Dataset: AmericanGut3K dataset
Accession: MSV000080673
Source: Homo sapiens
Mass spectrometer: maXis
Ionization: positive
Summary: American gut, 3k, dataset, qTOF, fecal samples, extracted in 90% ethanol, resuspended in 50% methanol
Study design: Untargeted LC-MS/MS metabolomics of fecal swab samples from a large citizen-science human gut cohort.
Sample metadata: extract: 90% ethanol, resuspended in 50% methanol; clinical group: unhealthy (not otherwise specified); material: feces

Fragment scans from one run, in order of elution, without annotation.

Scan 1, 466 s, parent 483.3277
87.042:2 98.983:5 147.018:5 219.881:4 259.234:3 261.157:4 284.132:4 314.932:2 329.283:3 375.150:3 375.193:4 480.371:5 480.546:2 481.280:6 481.347:100 483.327:24

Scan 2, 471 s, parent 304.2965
80.050:5 120.091:4 302.123:7 302.289:4 304.300:100

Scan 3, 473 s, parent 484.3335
81.067:4 83.084:7 89.063:5 123.112:3 124.118:3 133.084:6 135.103:5 144.080:4 153.165:3 154.920:4 172.143:4 227.203:7 267.206:4 311.064:4 311.294:100 312.296:35 313.267:3 351.195:4 455.304:3 481.248:5 481.354:10 484.335:4

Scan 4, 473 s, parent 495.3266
80.054:2 87.043:3 89.060:18 133.086:22 177.111:11 221.139:4 265.169:2 267.270:4 311.294:100 312.261:3 312.297:21 353.221:3 495.323:60

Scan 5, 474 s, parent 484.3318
83.083:4 85.099:5 89.058:3 113.134:3 133.088:3 137.131:4 144.081:3 171.140:4 177.109:4 261.873:3 267.264:3 295.190:3 311.293:100 312.298:23 321.236:3 330.244:3 344.251:3 377.214:5 400.247:3 457.212:3 481.263:3 482.262:7

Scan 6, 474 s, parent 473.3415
87.043:3 89.060:21 95.086:3 107.087:2 127.110:2 133.085:30 134.089:2 171.137:6 177.114:12 199.119:3 199.174:3 221.137:3 227.198:6 237.136:2 265.175:5 283.264:3 311.294:100 312.245:3 312.297:18 313.298:3 470.350:4 471.325:8

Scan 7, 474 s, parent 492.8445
89.060:7 95.084:2 123.112:2 124.089:2 133.086:22 134.088:2 168.105:3 177.110:14 199.133:3 221.138:6 227.206:2 267.265:3 297.283:4 298.283:3 311.294:100 312.292:18 416.252:2 484.325:2

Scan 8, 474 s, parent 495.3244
80.054:2 89.060:17 95.086:2 109.100:2 124.080:3 133.085:18 175.092:2 177.112:13 178.118:3 199.125:3 221.137:4 243.150:2 265.146:2 267.271:4 311.294:80 312.296:20 495.323:100

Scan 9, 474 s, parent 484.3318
83.082:3 85.100:6 87.044:5 89.060:3 95.084:3 100.122:2 122.063:2 123.119:4 133.084:6 144.078:3 166.093:5 188.103:4 210.111:2 227.202:4 232.131:4 267.273:8 299.217:2 311.294:100 312.297:32 313.301:4 371.880:3 481.266:3

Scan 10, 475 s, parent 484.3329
85.101:3 89.060:12 95.084:4 109.103:2 123.107:2 133.086:3 135.095:2 144.077:4 166.062:2 166.089:5 171.136:2 188.101:4 267.266:8 268.265:3 311.293:100 312.296:22 313.301:3

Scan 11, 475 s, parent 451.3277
87.044:4 89.038:3 89.060:20 91.078:3 95.087:5 98.986:5 102.067:3 109.101:3 124.083:4 133.087:19 155.103:4 161.121:3 168.104:4 171.135:9 175.096:4 177.110:15 221.141:8 227.207:4 311.294:100 312.298:23 313.305:8 415.251:4

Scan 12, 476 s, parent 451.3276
79.054:3 83.083:3 85.100:3 89.059:19 95.085:3 98.986:5 99.119:3 116.993:3 133.085:30 134.087:4 177.115:27 183.169:4 205.092:4 221.142:8 227.201:11 229.207:3 265.165:10 267.266:5 274.224:4 311.295:100 312.300:23 318.194:3

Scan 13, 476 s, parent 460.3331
81.072:10 83.083:3 123.115:4 144.077:7 155.178:3 207.124:4 227.199:4 251.063:5 283.265:7 289.097:3 297.271:3 298.257:3 304.304:4 311.293:100 312.300:17 371.229:3 421.235:3 457.811:3 458.262:3 458.290:6 458.357:3 458.403:3

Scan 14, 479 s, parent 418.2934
81.068:26 85.097:22 89.060:28 119.088:18 123.120:36 151.145:21 185.142:29 227.198:31 311.292:100 312.262:21 312.308:28 341.174:27 357.326:20

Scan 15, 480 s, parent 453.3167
87.028:7 87.041:6 131.068:7 133.081:6 143.028:4 177.109:9 179.103:4 195.207:8 218.017:4 267.173:4 267.247:5 311.295:10 327.305:5 368.166:5 431.231:4 451.294:14 453.323:100

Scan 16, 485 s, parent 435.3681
80.975:6 83.084:10 98.984:100 116.995:7 120.092:8 128.042:6 214.005:8 226.041:9 267.180:15 283.257:9 284.259:9 433.310:5

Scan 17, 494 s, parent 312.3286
84.092:10 95.086:6 118.079:6 126.131:8 175.113:6 177.128:5 255.202:6 270.276:9 270.312:7 310.299:6 312.325:100

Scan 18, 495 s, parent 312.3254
83.087:6 97.099:9 109.103:8 310.350:8 312.323:100

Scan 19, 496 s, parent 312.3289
95.014:51 128.099:45 266.197:51 278.150:100 299.992:40

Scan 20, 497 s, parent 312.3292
119.084:7 266.190:10 269.300:4 310.132:5 312.325:100

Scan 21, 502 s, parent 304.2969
80.041:4 83.088:6 210.092:5 235.203:5 250.861:5 302.311:8 304.301:100

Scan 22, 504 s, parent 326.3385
97.086:5 160.031:5 165.169:7 212.131:10 230.207:8 261.893:5 280.702:4 284.106:9 284.262:11 284.295:100 284.356:10 285.302:6 289.287:6 310.304:6 324.280:5 324.326:11 326.339:97

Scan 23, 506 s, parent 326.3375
190.903:5 201.171:7 261.254:5 281.033:7 282.313:5 283.268:5 284.296:33 285.297:23 296.845:6 324.333:4 324.667:7 326.341:100

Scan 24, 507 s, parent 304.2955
81.051:77 135.123:100 143.052:63 171.115:71 209.093:60 209.177:97 254.166:54 285.240:86 302.307:49

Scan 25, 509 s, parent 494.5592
98.102:50 98.983:100 124.998:25 133.088:23 185.096:38 227.199:33 236.244:33 242.289:26 255.230:32 267.175:66 283.194:41 293.917:28 320.092:26 332.176:33 342.273:33 349.956:36 355.258:55 433.339:27 437.266:32 454.333:28 492.454:26 492.552:47

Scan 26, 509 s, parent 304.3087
180.918:52 218.024:100

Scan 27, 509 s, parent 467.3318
87.044:17 133.084:11 159.119:16 161.135:18 176.983:16 183.150:15 183.181:15 184.888:11 229.233:12 239.126:12 246.234:11 268.895:11 271.051:12 304.151:13 323.269:15 324.282:12 330.174:14 341.291:24 464.375:18 465.247:11 465.300:17 467.333:100

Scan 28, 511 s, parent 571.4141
81.033:9 86.059:5 101.095:6 115.109:14 133.061:4 133.086:6 145.085:5 171.107:4 173.150:12 175.131:8 214.153:10 227.200:6 231.191:16 240.272:4 275.112:6 307.693:5 338.266:6 405.328:5 529.685:4 553.398:6 569.403:100 571.420:24

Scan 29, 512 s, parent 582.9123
105.067:28 117.089:33 134.103:27 202.117:28 214.161:39 222.960:28 227.196:40 228.215:25 239.249:38 241.150:28 275.055:32 284.807:23 307.170:28 311.296:100 312.307:28 363.361:27 469.436:23 558.020:48 580.384:54 580.484:66 580.924:28 581.409:29

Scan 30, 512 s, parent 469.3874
127.144:5 149.128:4 159.115:4 177.111:5 190.171:6 191.139:3 217.196:4 238.137:5 255.102:4 260.087:5 263.197:5 285.024:4 299.254:3 466.297:5 466.384:4 466.530:33 466.765:3 466.944:4 467.250:3 467.333:12 467.536:14 469.389:100

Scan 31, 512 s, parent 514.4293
81.029:61 98.988:50 163.027:38 175.144:32 178.958:45 203.161:47 233.173:31 292.230:41 311.297:23 341.314:22 399.307:26 444.234:42 468.379:35 469.322:26 506.239:34 511.357:100 511.397:28 512.378:42 512.524:99

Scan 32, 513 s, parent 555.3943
77.062:56 121.102:100 161.132:45 166.090:47 173.085:48 175.130:79 177.120:52 187.152:61 227.110:47 227.201:86 236.200:48 244.148:66 283.273:69 309.024:55 313.298:55 379.293:48 402.734:86 547.389:58 552.369:52 552.477:63 553.352:63 553.419:65

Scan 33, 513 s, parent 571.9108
81.030:14 87.036:10 89.061:10 115.109:24 117.093:47 138.105:12 147.067:12 165.088:10 173.153:32 175.131:19 185.135:39 200.122:11 227.203:44 228.197:11 232.200:10 243.178:14 311.220:11 569.314:10 569.398:100 569.440:20 569.578:11 570.403:47

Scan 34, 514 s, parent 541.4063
85.066:10 87.044:17 101.098:6 108.996:8 156.087:7 189.116:7 199.137:8 203.120:10 215.143:7 223.066:15 257.273:6 282.270:11 283.279:29 284.304:7 292.182:6 300.311:9 325.194:7 357.232:7 374.784:8 516.357:9 539.533:8 541.407:100

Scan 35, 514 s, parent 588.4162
87.042:5 117.090:19 123.116:8 138.055:5 175.135:9 183.154:5 204.085:5 206.138:6 221.135:5 227.200:100 228.202:16 265.168:6 282.240:5 285.952:5 311.297:14 333.901:6 352.077:5 359.274:6 585.433:71 585.722:10 586.038:12 586.439:21

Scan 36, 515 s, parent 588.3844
87.042:10 89.059:8 102.075:4 115.114:5 117.089:7 123.115:4 181.157:5 196.126:5 203.143:5 223.936:4 227.201:100 228.204:17 283.260:4 311.269:4 369.963:5 518.705:4 523.756:4 585.424:8 585.902:12 586.052:9 586.420:5 588.390:56

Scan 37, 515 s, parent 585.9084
83.090:5 89.060:9 117.095:7 130.089:4 142.082:6 183.174:9 199.165:6 205.090:4 216.129:5 227.200:100 228.203:8 229.149:5 248.150:4 255.233:6 301.702:3 331.206:4 335.332:4 550.065:6 564.551:4 582.349:6 582.409:6 585.904:5

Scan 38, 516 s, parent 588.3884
87.044:5 89.060:6 115.112:4 117.091:8 121.103:4 133.088:7 168.103:4 177.113:5 183.170:4 199.167:6 227.200:100 228.203:33 244.169:4 255.235:4 256.232:4 267.175:4 283.270:4 309.277:5 585.418:15 585.916:13 586.417:14 588.386:95

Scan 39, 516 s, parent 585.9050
79.064:4 86.063:4 102.077:4 133.081:6 138.056:4 183.173:4 204.156:4 210.120:4 226.179:4 227.201:100 228.204:7 255.230:10 257.241:4 364.771:5 476.986:4 497.792:5 558.014:4 565.409:5 582.364:4 582.904:5 583.417:7 585.907:14

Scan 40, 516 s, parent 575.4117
83.084:5 111.083:8 117.092:13 131.100:6 171.140:6 175.134:8 220.881:5 227.052:6 227.201:100 228.205:7 309.206:6 309.249:5 325.088:6 339.317:11 413.247:9 552.342:5 572.395:7 572.439:5 573.372:15 573.439:5 573.857:13 575.407:12

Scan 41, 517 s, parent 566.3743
85.063:4 85.100:5 85.947:5 89.059:4 109.098:4 227.200:100 227.795:5 228.202:16 233.170:4 245.225:4 265.160:6 282.277:16 284.302:4 310.311:12 311.292:5 327.329:16 355.076:4 466.479:5 540.983:4 563.374:5 564.408:9 566.376:41

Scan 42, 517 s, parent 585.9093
87.043:12 117.093:6 152.145:6 172.059:6 175.133:6 199.171:7 225.177:7 227.202:100 228.204:29 229.213:7 267.162:6 307.310:6 330.711:6 351.961:6 377.224:7 463.333:6 471.424:5 577.908:7 583.354:11 583.428:11 583.920:6 584.394:6

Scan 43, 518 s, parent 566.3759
79.056:4 81.029:5 87.075:4 117.053:9 133.084:9 163.144:4 177.113:7 178.109:4 199.167:10 227.160:4 227.199:96 228.208:18 229.215:5 229.827:4 255.232:14 256.228:5 282.279:21 309.284:4 310.308:20 563.889:13 564.379:6 566.374:100

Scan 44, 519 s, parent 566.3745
89.059:4 117.089:4 157.121:4 183.171:3 221.139:4 223.777:3 227.200:37 228.201:10 268.170:3 282.278:13 283.278:3 309.261:3 310.311:11 311.310:4 344.065:2 466.286:2 538.999:4 563.295:3 563.537:2 563.902:4 564.397:7 566.374:100

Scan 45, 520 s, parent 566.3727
117.091:3 145.102:2 161.132:3 175.096:2 175.135:6 199.173:4 200.180:5 227.203:31 228.202:3 229.212:3 233.190:2 282.279:14 283.279:5 299.310:4 310.310:17 311.308:2 398.274:3 477.932:3 563.369:3 563.887:3 564.417:6 566.373:100

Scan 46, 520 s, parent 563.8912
87.045:9 101.096:7 109.115:8 117.091:8 171.135:10 175.144:7 184.172:9 195.113:7 199.169:16 227.200:100 227.249:6 228.197:7 233.187:7 283.266:11 310.308:19 331.244:8 417.384:7 515.316:8 517.525:8 561.325:38 562.327:12 563.896:20

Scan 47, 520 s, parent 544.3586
87.045:5 89.059:10 117.092:6 133.082:13 171.136:10 175.136:5 177.115:8 187.121:4 199.167:6 227.201:100 228.204:7 243.129:6 255.236:7 309.190:4 368.203:4 380.249:6 397.321:5 435.330:4 536.336:5 541.409:5 542.396:4 544.360:97

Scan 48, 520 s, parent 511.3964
87.099:3 160.074:4 163.148:5 166.059:3 177.111:3 201.915:3 214.081:3 228.204:4 255.151:3 256.263:6 311.286:4 340.312:7 343.308:4 345.161:3 346.152:4 349.267:3 395.222:3 406.210:3 475.184:4 508.540:5 509.530:5 511.400:100

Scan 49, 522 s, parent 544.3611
117.091:4 133.082:11 137.133:4 160.078:4 181.101:5 191.991:4 193.140:4 199.168:9 215.088:5 227.204:30 233.181:7 237.225:4 285.256:4 359.275:5 376.278:4 377.214:4 399.230:4 425.267:4 487.379:4 526.416:4 541.868:4 544.360:100

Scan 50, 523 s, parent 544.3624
141.085:5 199.163:4 200.127:7 244.166:4 247.826:5 256.268:3 271.231:7 280.268:4 322.206:5 359.287:4 380.253:4 386.714:3 409.782:5 428.444:4 429.283:3 516.368:4 525.420:4 533.666:4 537.820:3 541.364:4 541.438:7 544.358:100

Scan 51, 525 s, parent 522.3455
98.983:15 101.058:7 115.074:13 162.912:6 167.075:10 171.142:9 175.074:7 177.111:11 223.059:7 227.198:33 228.202:11 255.237:7 281.835:7 299.062:8 356.814:6 409.211:7 460.318:7 464.979:7 501.478:7 519.342:6 520.287:7 522.346:100

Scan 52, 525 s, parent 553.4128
81.027:9 99.084:9 117.086:12 147.032:7 185.127:6 227.201:22 261.099:6 282.271:14 296.253:9 312.300:8 312.734:10 319.215:7 329.152:7 330.350:8 331.222:8 533.525:7 535.513:8 550.469:7 551.373:18 551.506:8 551.707:11 553.408:100

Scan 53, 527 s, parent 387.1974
77.006:8 89.058:9 98.105:11 165.087:7 205.087:8 205.193:8 209.012:9 217.198:7 218.082:10 241.249:7 302.089:9 303.183:8 315.788:6 339.357:11 341.193:9 371.236:11 385.205:8 385.244:11 385.299:19 387.195:100

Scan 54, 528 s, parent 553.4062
83.089:11 117.055:6 124.089:10 137.130:6 186.124:7 208.132:6 215.171:7 227.197:7 244.168:6 266.279:7 282.277:9 311.258:8 363.286:7 424.745:6 475.159:6 507.490:6 538.423:6 547.020:6 550.617:7 550.862:7 551.371:12 553.411:100

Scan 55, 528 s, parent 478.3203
87.042:8 95.086:7 98.984:100 116.989:6 139.054:6 156.959:6 160.110:7 165.090:6 171.012:8 171.179:5 193.084:5 199.176:4 228.204:4 251.048:4 267.168:20 268.181:5 364.181:5 419.257:4 431.390:5 435.358:18 436.375:10 478.315:9

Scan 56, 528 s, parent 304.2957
80.052:2 162.913:2 188.132:3 262.822:2 302.307:2 304.300:100

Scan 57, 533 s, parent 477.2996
85.103:4 98.984:100 121.010:3 127.148:3 137.060:4 153.006:4 253.042:10 267.132:4 267.173:13 271.060:5 283.263:6 313.265:3 363.173:3 364.165:3 365.166:3 366.152:3 370.277:3 405.323:3 435.360:18 436.352:4 475.319:4 475.386:3

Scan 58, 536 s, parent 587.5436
117.088:67 133.090:37 175.131:25 176.135:29 184.839:21 205.922:19 211.919:24 213.145:23 227.196:100 233.167:21 237.005:22 272.193:25 291.220:17 309.322:23 310.312:16 390.141:30 413.975:18 558.008:21 569.489:26 585.427:37 585.469:44 585.849:25

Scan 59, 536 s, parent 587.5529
83.083:6 87.043:12 127.111:5 137.105:6 175.134:9 177.125:6 201.115:5 205.117:6 251.183:4 255.229:8 278.158:5 331.960:5 508.823:6 534.368:5 558.009:8 571.446:4 584.376:4 585.048:6 585.447:7 585.486:13 586.040:6 587.549:100

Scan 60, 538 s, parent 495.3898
95.085:6 97.110:12 98.983:100 116.993:24 158.114:8 193.123:8 267.172:18 269.175:7 281.309:6 283.161:10 284.186:6 299.293:8 428.275:10 435.357:35 437.408:9 457.333:13 457.420:10 458.347:6 492.298:6 492.550:13 493.186:6 493.535:8

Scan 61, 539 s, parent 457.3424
133.101:8 137.010:13 190.948:6 206.110:5 275.097:8 282.286:5 289.114:6 289.137:6 454.330:5 454.446:5 455.293:5 457.337:100

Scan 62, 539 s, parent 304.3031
80.052:5 104.952:3 113.059:2 229.147:2 302.308:2 304.299:100

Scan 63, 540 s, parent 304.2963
80.050:100 121.032:38 170.914:28 205.922:38 229.144:41 287.298:31 302.296:53
